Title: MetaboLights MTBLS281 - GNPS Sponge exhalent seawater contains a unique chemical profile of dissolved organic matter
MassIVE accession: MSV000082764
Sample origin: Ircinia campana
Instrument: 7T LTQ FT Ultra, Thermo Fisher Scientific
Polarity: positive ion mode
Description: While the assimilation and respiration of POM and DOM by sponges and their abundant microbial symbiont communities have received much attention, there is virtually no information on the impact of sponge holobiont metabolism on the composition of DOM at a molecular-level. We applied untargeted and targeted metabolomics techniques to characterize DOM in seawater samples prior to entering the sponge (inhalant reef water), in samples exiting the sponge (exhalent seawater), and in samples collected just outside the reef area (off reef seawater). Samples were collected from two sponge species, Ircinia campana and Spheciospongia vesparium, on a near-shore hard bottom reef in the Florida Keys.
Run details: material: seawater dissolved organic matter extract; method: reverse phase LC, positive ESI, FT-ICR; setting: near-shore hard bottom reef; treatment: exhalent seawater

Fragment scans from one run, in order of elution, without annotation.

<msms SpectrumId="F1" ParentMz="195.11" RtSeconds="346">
<peak_mz>107.9469 132.9200 137.9944 149.0375 151.0675 151.9746 153.0466 167.1279 177.0262 178.0979</peak_mz>
<rel>17 6 9 12 46 6 5 4 100 6</rel>
</msms>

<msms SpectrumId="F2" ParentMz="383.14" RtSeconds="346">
<peak_mz>319.0496 321.0555 323.0023 337.1000 339.0994 347.0342 355.1083 361.3363 365.1755 366.1537</peak_mz>
<rel>5 5 4 15 11 14 5 8 100 12</rel>
</msms>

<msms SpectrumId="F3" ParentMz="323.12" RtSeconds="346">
<peak_mz>259.0195 261.0963 263.1384 277.0160 279.1379 287.0892 295.0262 304.2101 305.1212 306.1216</peak_mz>
<rel>4 6 4 14 8 9 4 9 100 13</rel>
</msms>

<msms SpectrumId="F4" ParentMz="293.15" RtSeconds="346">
<peak_mz>231.0416 232.1208 247.0950 248.1851 249.0933 263.1128 265.0841 274.0959 275.0843 276.1284</peak_mz>
<rel>8 7 12 9 17 16 7 16 100 17</rel>
</msms>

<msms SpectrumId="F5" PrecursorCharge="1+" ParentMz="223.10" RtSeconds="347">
<peak_mz>88.0408 116.1175 130.0427 148.0661 180.0519 204.0483</peak_mz>
<rel>25 4 12 100 6 17</rel>
</msms>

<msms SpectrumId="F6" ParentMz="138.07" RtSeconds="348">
<peak_mz>71.9558 95.0886 95.8664 96.9667 108.9975 109.9899 111.0920 116.9111 120.0130 120.9000</peak_mz>
<rel>13 33 58 26 12 50 100 17 56 44</rel>
</msms>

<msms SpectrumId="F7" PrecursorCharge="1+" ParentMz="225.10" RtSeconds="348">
<peak_mz>87.9493 129.9707 131.9690 147.9607 148.9879 149.9494 150.9959 181.9802 205.9996 207.0453</peak_mz>
<rel>32 9 6 57 21 100 24 11 38 32</rel>
</msms>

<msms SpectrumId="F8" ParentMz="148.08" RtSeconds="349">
<peak_mz>69.9504 73.9808 87.9386 114.9401 129.9163</peak_mz>
<rel>8 5 89 7 100</rel>
</msms>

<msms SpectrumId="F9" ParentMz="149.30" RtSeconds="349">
<peak_mz>72.9420 73.9319 88.0846 89.0003 107.0002 116.0438 121.0205 130.9211 131.9864 134.0942</peak_mz>
<rel>17 24 28 32 20 13 33 100 25 10</rel>
</msms>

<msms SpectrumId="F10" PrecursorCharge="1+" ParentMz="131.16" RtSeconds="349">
<peak_mz>73.9187 74.9405 84.9203 89.9848 112.9089 113.9552</peak_mz>
<rel>100 99 5 9 5 11</rel>
</msms>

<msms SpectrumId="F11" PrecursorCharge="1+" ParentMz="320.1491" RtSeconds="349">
<peak_mz>176.0014 230.1286 246.1246 258.1363 274.1140 275.1712 276.1541 284.1245 302.0813 303.0092</peak_mz>
<rel>7 35 9 35 13 8 37 15 100 25</rel>
</msms>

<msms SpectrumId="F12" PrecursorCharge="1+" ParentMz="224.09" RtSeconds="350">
<peak_mz>87.9234 88.9433 130.0316 130.9562 147.9849 148.9850 149.9372 181.9626 205.0409 206.0306</peak_mz>
<rel>43 12 13 9 84 69 100 9 21 35</rel>
</msms>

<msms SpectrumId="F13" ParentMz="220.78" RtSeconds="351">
<peak_mz>98.0900 116.0104 175.0824 176.1224 178.0648 192.0097 193.0987 202.0331 202.9856 204.0307</peak_mz>
<rel>12 100 12 8 17 9 10 44 50 11</rel>
</msms>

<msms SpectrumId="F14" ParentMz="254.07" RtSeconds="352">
<peak_mz>83.9385 102.0092 130.1610 162.0140 179.9554 208.1821 212.0804 235.1000 236.0004 237.0270</peak_mz>
<rel>14 100 6 10 36 7 6 19 41 7</rel>
</msms>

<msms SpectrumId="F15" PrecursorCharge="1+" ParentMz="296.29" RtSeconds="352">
<peak_mz>130.0881 131.0532 236.1820 250.0894 252.1755 259.9208 278.0495 278.9796</peak_mz>
<rel>100 96 4 6 6 5 46 11</rel>
</msms>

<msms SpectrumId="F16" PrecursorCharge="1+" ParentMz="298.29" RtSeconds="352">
<peak_mz>130.0345 131.0703 135.9468 186.0785 238.1381 251.9937 266.0543 270.1904 280.0522 281.0924</peak_mz>
<rel>85 82 22 10 10 11 11 14 100 26</rel>
</msms>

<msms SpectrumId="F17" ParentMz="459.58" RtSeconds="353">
<peak_mz>397.0499 413.0182 414.0216 415.2242 416.1695 423.1876 424.0563 425.0898 441.0080 442.1618</peak_mz>
<rel>11 10 10 12 17 26 22 11 100 81</rel>
</msms>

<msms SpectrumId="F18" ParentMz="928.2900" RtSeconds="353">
<peak_mz>406.1137 429.1429 647.5855 809.6877 812.4789 840.4649 848.4144 865.5113 884.2977 910.2054</peak_mz>
<rel>9 13 20 11 10 11 10 10 18 100</rel>
</msms>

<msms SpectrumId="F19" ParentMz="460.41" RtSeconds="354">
<peak_mz>398.0642 399.1278 414.0233 415.0852 416.1149 417.1726 424.1237 424.8845 442.1271 443.0654</peak_mz>
<rel>9 8 5 12 20 17 12 42 100 88</rel>
</msms>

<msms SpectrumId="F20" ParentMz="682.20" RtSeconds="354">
<peak_mz>620.2947 621.3441 628.1039 637.2073 637.9913 639.5788 645.3013 663.1611 664.1040 665.3674</peak_mz>
<rel>13 13 13 22 23 11 14 48 100 33</rel>
</msms>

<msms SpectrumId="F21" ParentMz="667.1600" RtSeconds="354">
<peak_mz>545.3564 604.9520 621.0056 623.2983 631.1116 648.2366 649.0765 650.0089 657.8928 658.9523</peak_mz>
<rel>8 21 11 17 12 36 100 28 12 8</rel>
</msms>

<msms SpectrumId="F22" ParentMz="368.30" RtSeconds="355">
<peak_mz>130.0311 322.1896 323.0620 324.0894 332.0988 350.0421 351.1128</peak_mz>
<rel>100 5 3 5 6 55 21</rel>
</msms>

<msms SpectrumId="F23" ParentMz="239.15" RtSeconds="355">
<peak_mz>132.9650 150.9308 176.9925 179.1052 193.1127 194.0127 195.1037 211.1494 221.0558 222.1152</peak_mz>
<rel>100 10 26 6 4 4 12 4 36 5</rel>
</msms>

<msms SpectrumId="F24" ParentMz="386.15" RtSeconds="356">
<peak_mz>324.0454 325.1639 326.1261 340.0031 342.1228 343.0134 350.2129 351.1409 368.0906 368.9766</peak_mz>
<rel>8 6 6 14 14 5 27 5 100 43</rel>
</msms>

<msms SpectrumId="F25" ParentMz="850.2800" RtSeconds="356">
<peak_mz>465.9070 647.5023 762.3667 805.5486 806.2624 813.6615 814.4344 829.9142 832.0283 832.9147</peak_mz>
<rel>22 28 27 25 59 31 34 27 100 46</rel>
</msms>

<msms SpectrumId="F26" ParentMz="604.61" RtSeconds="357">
<peak_mz>542.1628 543.1118 558.1883 560.1310 561.1035 567.9860 568.8052 586.1847 587.0843 588.3060</peak_mz>
<rel>11 10 17 19 22 22 51 100 93 9</rel>
</msms>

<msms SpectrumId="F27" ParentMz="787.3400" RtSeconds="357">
<peak_mz>552.7847 631.1831 648.2671 704.6985 734.2581 743.1030 751.1506 751.8117 769.0824 769.9430</peak_mz>
<rel>13 19 15 26 11 11 24 18 100 21</rel>
</msms>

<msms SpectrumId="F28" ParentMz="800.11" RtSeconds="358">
<peak_mz>251.1415 594.9479 631.1619 641.4189 683.2495 756.1966 764.1682 781.1042 781.7834 782.5328</peak_mz>
<rel>22 19 21 24 22 27 16 46 75 100</rel>
</msms>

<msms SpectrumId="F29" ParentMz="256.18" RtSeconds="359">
<peak_mz>101.9482 149.9878 182.0473 196.0747 210.2361 212.1438 213.1423 220.0452 238.0914 239.0109</peak_mz>
<rel>18 13 21 8 5 4 4 5 47 100</rel>
</msms>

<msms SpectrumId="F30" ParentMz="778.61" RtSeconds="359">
<peak_mz>442.1605 444.3130 483.2120 716.1970 717.1504 742.0449 743.2628 759.6771 760.2516 761.1304</peak_mz>
<rel>13 12 17 20 15 33 24 29 100 29</rel>
</msms>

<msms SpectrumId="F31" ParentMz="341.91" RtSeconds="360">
<peak_mz>130.0134 282.0170 295.0847 296.0925 297.1088 298.0584 306.1554 323.0848 324.1198 325.0477</peak_mz>
<rel>14 8 11 11 8 9 11 60 100 17</rel>
</msms>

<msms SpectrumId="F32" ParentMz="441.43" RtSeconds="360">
<peak_mz>379.0313 395.0292 396.1342 397.1193 398.1391 405.0344 406.1391 423.0778 424.1040 424.9845</peak_mz>
<rel>5 7 4 10 4 16 7 100 45 5</rel>
</msms>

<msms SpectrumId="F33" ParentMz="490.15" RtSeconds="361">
<peak_mz>437.0693 444.0596 445.1743 446.1132 453.4017 454.2122 455.0424 471.2752 472.1910 472.9932</peak_mz>
<rel>9 15 10 13 10 22 32 41 100 66</rel>
</msms>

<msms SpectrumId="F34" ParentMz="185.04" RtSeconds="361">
<peak_mz>138.8896 140.9527 143.1452 143.8985 149.1905 152.9631 157.1941 158.1753 166.9792 168.1491</peak_mz>
<rel>17 10 8 13 14 6 7 6 100 19</rel>
</msms>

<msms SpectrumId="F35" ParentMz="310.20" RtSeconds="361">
<peak_mz>248.0497 250.1334 262.9946 264.0071 266.0627 268.0227 274.0794 275.0220 292.1082 293.1563</peak_mz>
<rel>7 6 16 12 15 6 10 5 100 19</rel>
</msms>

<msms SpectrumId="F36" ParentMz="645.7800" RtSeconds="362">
<peak_mz>435.7298 584.2953 591.0630 591.8953 601.1158 602.2020 609.0773 610.0048 627.0167 628.1279</peak_mz>
<rel>10 20 19 11 15 15 30 18 100 86</rel>
</msms>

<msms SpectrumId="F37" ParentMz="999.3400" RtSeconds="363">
<peak_mz>382.3152 439.0354 617.0162 646.4982 818.2040 860.8381 935.0624 980.5338 981.2988 997.7521</peak_mz>
<rel>47 36 29 100 30 40 44 87 65 53</rel>
</msms>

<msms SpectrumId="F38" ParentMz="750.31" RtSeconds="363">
<peak_mz>613.8091 635.3241 688.1586 706.1796 709.4843 714.1855 715.0862 722.4622 732.0461 733.3501</peak_mz>
<rel>13 10 29 12 21 29 16 11 100 37</rel>
</msms>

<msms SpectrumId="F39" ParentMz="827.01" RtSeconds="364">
<peak_mz>588.1871 646.2065 689.6844 782.0637 790.2427 791.6710 808.0452 809.0184 809.7658 827.0170</peak_mz>
<rel>13 16 14 26 24 22 54 100 20 26</rel>
</msms>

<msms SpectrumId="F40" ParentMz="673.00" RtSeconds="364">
<peak_mz>549.5378 593.2562 612.9985 628.1265 629.2353 636.1285 636.9814 654.1125 655.2243 655.9947</peak_mz>
<rel>8 9 9 17 36 14 24 76 100 8</rel>
</msms>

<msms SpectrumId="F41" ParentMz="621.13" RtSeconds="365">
<peak_mz>520.1991 559.0486 559.5729 576.2173 577.0945 584.9567 585.9963 602.1384 603.1320 604.0955</peak_mz>
<rel>8 7 7 16 23 14 9 17 100 23</rel>
</msms>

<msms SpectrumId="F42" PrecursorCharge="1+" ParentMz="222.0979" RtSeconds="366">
<peak_mz>87.9280 101.9777 116.0305 129.9525 146.8623 148.0360 162.0212 179.9606 204.0356</peak_mz>
<rel>26 3 3 14 3 100 4 7 24</rel>
</msms>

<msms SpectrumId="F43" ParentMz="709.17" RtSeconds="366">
<peak_mz>364.7406 621.4889 628.6116 647.2369 663.2289 665.2817 673.0723 690.2355 691.1283 692.1019</peak_mz>
<rel>6 6 7 6 6 24 8 13 100 20</rel>
</msms>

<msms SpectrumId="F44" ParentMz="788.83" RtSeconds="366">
<peak_mz>397.1208 430.2226 713.3546 726.3477 735.0406 744.0727 751.8979 752.9772 770.1254 770.8509</peak_mz>
<rel>10 12 9 13 13 21 13 15 100 11</rel>
</msms>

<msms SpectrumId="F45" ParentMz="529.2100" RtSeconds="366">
<peak_mz>466.9622 482.9961 484.1692 485.0417 485.9760 493.1137 493.9055 510.0680 511.0755 511.9603</peak_mz>
<rel>8 6 8 13 8 17 11 14 100 42</rel>
</msms>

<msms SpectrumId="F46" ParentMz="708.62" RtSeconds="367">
<peak_mz>437.2341 649.2772 663.3005 664.2801 665.3108 672.1370 673.2394 689.5692 690.1549 691.0090</peak_mz>
<rel>7 8 9 23 14 19 17 7 100 31</rel>
</msms>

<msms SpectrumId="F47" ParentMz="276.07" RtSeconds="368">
<peak_mz>216.1468 230.1013 230.9797 232.1631 234.1324 248.2119 257.1537 258.1058 259.1271 267.1768</peak_mz>
<rel>17 29 11 15 10 10 19 100 14 15</rel>
</msms>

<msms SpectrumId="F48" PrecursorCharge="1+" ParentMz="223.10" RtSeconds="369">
<peak_mz>88.0564 102.0241 116.0343 130.0585 148.0466 161.9958 179.9920 204.0558</peak_mz>
<rel>26 4 3 13 100 4 6 24</rel>
</msms>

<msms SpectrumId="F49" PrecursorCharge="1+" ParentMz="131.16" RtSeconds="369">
<peak_mz>73.8974 74.9426 112.9051 113.9158</peak_mz>
<rel>87 100 4 4</rel>
</msms>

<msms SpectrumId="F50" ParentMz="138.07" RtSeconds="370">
<peak_mz>68.9459 94.9180 95.9794 96.9895 109.0318 110.0676 111.0294 119.9334 120.9764 123.1628</peak_mz>
<rel>17 17 78 74 10 100 63 76 49 13</rel>
</msms>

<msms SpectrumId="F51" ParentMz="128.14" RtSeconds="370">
<peak_mz>71.9580 82.9542 83.9469 85.9505 86.9508 99.8913 100.9013 109.9265 110.9446</peak_mz>
<rel>15 40 5 19 5 15 12 9 100</rel>
</msms>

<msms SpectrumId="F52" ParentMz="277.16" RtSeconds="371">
<peak_mz>217.0630 231.0550 232.0467 233.1027 235.1390 244.9952 249.1227 259.0245 260.0276 267.7630</peak_mz>
<rel>10 9 7 16 12 10 13 100 17 7</rel>
</msms>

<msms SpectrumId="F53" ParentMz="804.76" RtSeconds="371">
<peak_mz>553.9955 678.2843 700.1397 707.0532 742.4005 760.0477 768.6028 769.2465 786.0957 787.0966</peak_mz>
<rel>14 13 12 10 13 13 12 11 100 33</rel>
</msms>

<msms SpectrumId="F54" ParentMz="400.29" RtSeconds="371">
<peak_mz>336.1845 338.2244 354.1088 356.1533 357.2335 364.0995 364.9968 369.4260 382.1180 382.9859</peak_mz>
<rel>6 6 11 11 6 15 9 5 100 37</rel>
</msms>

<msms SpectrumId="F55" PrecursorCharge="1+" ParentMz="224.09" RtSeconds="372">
<peak_mz>87.9305 88.9296 129.9919 130.9477 148.0004 148.9693 149.9461 205.0812 206.0359 224.0866</peak_mz>
<rel>52 15 16 13 100 91 92 39 49 24</rel>
</msms>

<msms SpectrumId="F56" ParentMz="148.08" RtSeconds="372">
<peak_mz>69.9535 73.9287 87.9750 114.9500 130.0109</peak_mz>
<rel>8 5 84 11 100</rel>
</msms>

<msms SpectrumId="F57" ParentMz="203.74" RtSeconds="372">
<peak_mz>126.0049 129.9635 159.1022 159.9583 161.0193 161.9418 174.9730 176.1261 185.0934 186.0528</peak_mz>
<rel>32 77 31 41 58 72 55 94 80 100</rel>
</msms>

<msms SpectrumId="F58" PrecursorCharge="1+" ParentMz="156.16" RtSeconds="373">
<peak_mz>72.9101 95.9282 96.9803 109.9175 110.9560 113.9891 124.0384 127.9319 137.9016 138.9642</peak_mz>
<rel>100 9 6 18 5 86 4 24 77 18</rel>
</msms>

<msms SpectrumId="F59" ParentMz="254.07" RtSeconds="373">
<peak_mz>83.8874 101.9156 129.9435 161.9492 179.9268 208.0273 209.1810 212.0610 235.0355 236.0698</peak_mz>
<rel>13 100 5 9 44 5 5 7 14 41</rel>
</msms>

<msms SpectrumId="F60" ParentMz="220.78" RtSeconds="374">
<peak_mz>164.9102 173.9866 174.9328 176.0133 176.9428 178.0029 178.9809 192.1051 202.0149 203.0918</peak_mz>
<rel>9 14 13 11 13 18 9 16 59 100</rel>
</msms>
